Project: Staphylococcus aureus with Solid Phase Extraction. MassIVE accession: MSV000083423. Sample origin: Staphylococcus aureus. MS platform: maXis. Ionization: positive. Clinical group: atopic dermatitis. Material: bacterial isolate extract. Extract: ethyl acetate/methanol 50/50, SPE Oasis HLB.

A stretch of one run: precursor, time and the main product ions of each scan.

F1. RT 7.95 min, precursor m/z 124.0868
124.032 (8), 124.088 (100)

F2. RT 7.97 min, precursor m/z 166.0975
165.098 (20), 166.094 (100)

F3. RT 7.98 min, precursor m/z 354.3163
85.098 (8), 100.069 (12), 131.088 (10), 135.085 (14), 153.113 (11), 230.145 (10), 231.144 (11), 248.210 (10), 303.298 (9), 313.128 (9), 313.248 (13), 314.284 (8), 331.236 (8), 331.303 (100), 332.313 (16), 333.302 (13), 352.147 (7), 354.314 (58)

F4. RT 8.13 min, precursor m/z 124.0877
123.092 (3), 124.044 (6), 124.087 (100)

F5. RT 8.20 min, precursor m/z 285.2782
103.066 (100), 117.051 (54), 151.921 (26), 167.099 (84), 167.144 (66), 186.134 (68), 201.180 (50), 228.115 (53), 247.247 (59)

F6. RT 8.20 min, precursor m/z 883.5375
219.165 (10), 242.845 (10), 259.126 (8), 324.188 (14), 353.268 (13), 405.714 (10), 413.290 (14), 434.190 (8), 457.366 (9), 527.293 (16), 543.457 (10), 553.435 (9), 605.327 (13), 669.735 (12), 674.749 (9), 717.020 (9), 881.469 (8), 883.530 (100)

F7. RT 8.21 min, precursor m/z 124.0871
123.809 (8), 124.087 (100)

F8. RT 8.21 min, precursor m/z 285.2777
97.061 (43), 103.074 (100), 121.102 (62), 123.043 (43), 123.119 (54), 125.093 (33), 153.134 (62), 162.056 (32), 173.144 (26), 204.940 (30), 209.173 (47), 229.208 (33), 231.260 (32), 242.949 (36), 247.249 (47), 265.246 (72), 281.896 (20)

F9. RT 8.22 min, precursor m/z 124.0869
105.952 (12), 124.086 (100)

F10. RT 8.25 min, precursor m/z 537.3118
184.979 (14), 207.095 (10), 214.186 (8), 230.111 (9), 281.299 (8), 282.273 (7), 325.126 (7), 332.984 (10), 436.167 (7), 444.698 (11), 451.262 (2), 451.507 (2), 499.263 (6), 535.280 (3), 537.306 (100)

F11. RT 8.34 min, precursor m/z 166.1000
148.098 (17), 166.099 (100)

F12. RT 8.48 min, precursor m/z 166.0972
124.088 (16), 166.096 (100)

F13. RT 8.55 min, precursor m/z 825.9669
247.877 (8), 264.891 (12), 305.104 (11), 352.817 (8), 359.895 (13), 374.901 (13), 429.915 (8), 448.915 (10), 471.925 (11), 511.291 (10), 579.822 (12), 581.487 (13), 581.926 (14), 583.939 (7), 693.939 (27), 823.462 (6), 823.595 (13), 825.971 (100)

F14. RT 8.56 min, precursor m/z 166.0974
118.420 (5), 166.100 (100)

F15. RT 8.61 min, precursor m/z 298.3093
298.166 (14), 298.226 (16), 298.311 (100), 298.710 (4)

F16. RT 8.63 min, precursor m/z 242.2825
198.256 (17), 242.283 (100)

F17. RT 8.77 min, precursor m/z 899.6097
187.106 (6), 203.142 (9), 219.173 (100), 220.176 (15), 221.967 (2), 259.170 (3), 273.209 (8), 349.009 (8), 385.341 (7), 647.773 (3), 878.605 (9), 898.039 (4), 899.611 (69)

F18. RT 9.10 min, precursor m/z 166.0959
85.042 (81), 124.085 (100), 125.087 (58), 144.001 (63)

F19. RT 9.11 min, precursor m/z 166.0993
120.082 (31), 166.096 (100)

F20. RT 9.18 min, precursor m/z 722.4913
176.138 (9), 327.076 (21), 383.143 (37), 439.203 (33), 440.207 (16), 441.204 (9), 495.264 (43), 551.330 (47), 551.506 (41), 552.330 (23), 552.508 (18), 553.336 (9), 553.519 (9), 607.398 (55), 663.457 (100), 664.460 (42), 665.466 (14), 685.430 (39)

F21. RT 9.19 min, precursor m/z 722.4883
167.116 (5), 327.076 (22), 383.138 (33), 439.202 (35), 440.202 (7), 495.265 (58), 496.261 (16), 551.323 (38), 551.517 (16), 552.334 (16), 552.510 (6), 607.393 (54), 608.384 (15), 663.449 (100), 664.463 (28), 665.474 (8), 666.455 (5), 685.434 (25)

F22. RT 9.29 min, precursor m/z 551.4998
97.106 (10), 107.090 (14), 267.195 (9), 270.314 (7), 281.290 (3), 282.280 (5), 298.957 (12), 348.069 (8), 409.370 (11), 462.971 (7), 530.060 (11), 534.582 (16), 549.321 (7), 549.468 (7), 551.504 (100)

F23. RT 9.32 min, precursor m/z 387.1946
243.196 (33), 341.375 (11), 347.164 (31), 385.193 (38), 385.266 (100)

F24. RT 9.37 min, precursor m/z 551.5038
111.118 (10), 181.948 (9), 281.096 (12), 286.302 (8), 295.311 (13), 357.209 (7), 523.185 (11), 551.501 (100)

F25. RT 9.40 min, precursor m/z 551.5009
95.083 (16), 111.118 (11), 180.873 (10), 223.069 (7), 280.262 (7), 381.286 (5), 469.276 (5), 509.407 (4), 536.514 (6), 549.119 (7), 549.451 (6), 551.505 (100)

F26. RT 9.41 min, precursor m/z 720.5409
109.096 (5), 182.046 (5), 195.004 (7), 255.233 (46), 256.220 (8), 283.260 (100), 284.266 (29), 311.289 (26), 312.296 (6), 340.310 (5), 439.197 (7), 551.424 (6), 551.498 (37), 552.526 (6), 663.453 (13), 664.461 (8), 667.154 (7), 720.543 (66)

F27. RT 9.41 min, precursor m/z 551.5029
83.086 (23), 95.086 (15), 97.098 (8), 298.355 (16), 403.003 (19), 513.491 (8), 551.506 (100)

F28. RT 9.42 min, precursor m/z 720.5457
255.230 (29), 256.234 (20), 283.259 (66), 284.267 (18), 285.011 (6), 311.296 (36), 312.295 (12), 325.199 (6), 327.076 (13), 439.207 (6), 454.203 (6), 495.279 (6), 551.498 (21), 552.503 (10), 663.410 (11), 663.464 (11), 718.474 (9), 720.542 (100)

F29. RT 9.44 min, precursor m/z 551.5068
111.117 (20), 115.073 (13), 178.988 (14), 207.113 (15), 269.102 (14), 283.273 (16), 333.069 (9), 425.151 (19), 425.215 (15), 548.042 (4), 551.500 (100)

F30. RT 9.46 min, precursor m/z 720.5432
233.191 (14), 247.140 (15), 255.233 (21), 283.263 (100), 284.264 (14), 311.297 (55), 327.299 (14), 376.378 (13), 495.262 (14), 551.384 (14), 551.510 (34), 552.505 (15), 552.529 (12), 553.235 (11), 607.371 (12), 640.919 (13), 663.465 (19), 720.547 (77)
